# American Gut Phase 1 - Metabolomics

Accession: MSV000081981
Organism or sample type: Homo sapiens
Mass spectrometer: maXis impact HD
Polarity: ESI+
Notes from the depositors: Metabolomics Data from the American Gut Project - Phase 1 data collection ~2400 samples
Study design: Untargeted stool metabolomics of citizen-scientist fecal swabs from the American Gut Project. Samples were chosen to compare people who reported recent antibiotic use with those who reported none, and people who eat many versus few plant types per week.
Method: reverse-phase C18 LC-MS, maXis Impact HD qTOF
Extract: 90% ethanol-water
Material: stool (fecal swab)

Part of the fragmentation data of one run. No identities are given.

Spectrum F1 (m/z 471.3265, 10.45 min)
471.3284 100
424.3419 9
259.3226 8
469.2496 8
243.8462 8
423.3322 8
75.9127 8
461.4394 7
427.2535 6
269.2408 6
299.3259 6
299.9364 6
469.2053 5
469.3296 5

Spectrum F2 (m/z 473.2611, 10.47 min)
471.3277 100
473.2590 11
471.3878 8
243.1401 7
111.0607 6
275.1254 6
471.2618 6
171.0315 5
183.2115 5
317.7798 5
115.0732 5
413.2464 5
158.9606 4
277.8336 4
426.9669 4

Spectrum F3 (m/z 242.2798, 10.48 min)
85.0995 100
142.1579 24
100.1196 14
181.2233 13
107.9663 11

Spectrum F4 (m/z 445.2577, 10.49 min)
399.2310 100
443.3166 77
443.2813 68
341.1958 66
87.0411 51
274.2201 41
204.1877 33
311.0454 32
305.2230 22
404.3384 22
337.2751 21
339.3304 21
400.2363 20

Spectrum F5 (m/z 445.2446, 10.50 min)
445.2419 100
443.3044 16
399.2396 10
443.2654 7
421.0108 5
442.4206 4
443.1928 3
341.2018 3
398.1732 3
203.1568 3
357.0392 3
261.0330 3
390.7107 3
440.5123 2
378.3265 2

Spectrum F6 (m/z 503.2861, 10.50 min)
501.3521 100
433.0089 65
325.1603 61
101.8693 55
462.9774 55
438.2375 53
457.2728 51
353.1631 49
367.2087 49
95.9925 43
431.9851 43
501.1906 43
410.9005 41
458.2767 37
458.3463 35

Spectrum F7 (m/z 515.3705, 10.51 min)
513.5063 100
275.2841 91
207.1940 80
295.1686 80
513.3498 74
440.1674 71
98.8806 60
104.9589 60
205.1092 60
318.0616 60
337.1707 60
344.3769 60
513.3799 60
447.1098 57
469.3111 57
470.3130 54
512.9175 46
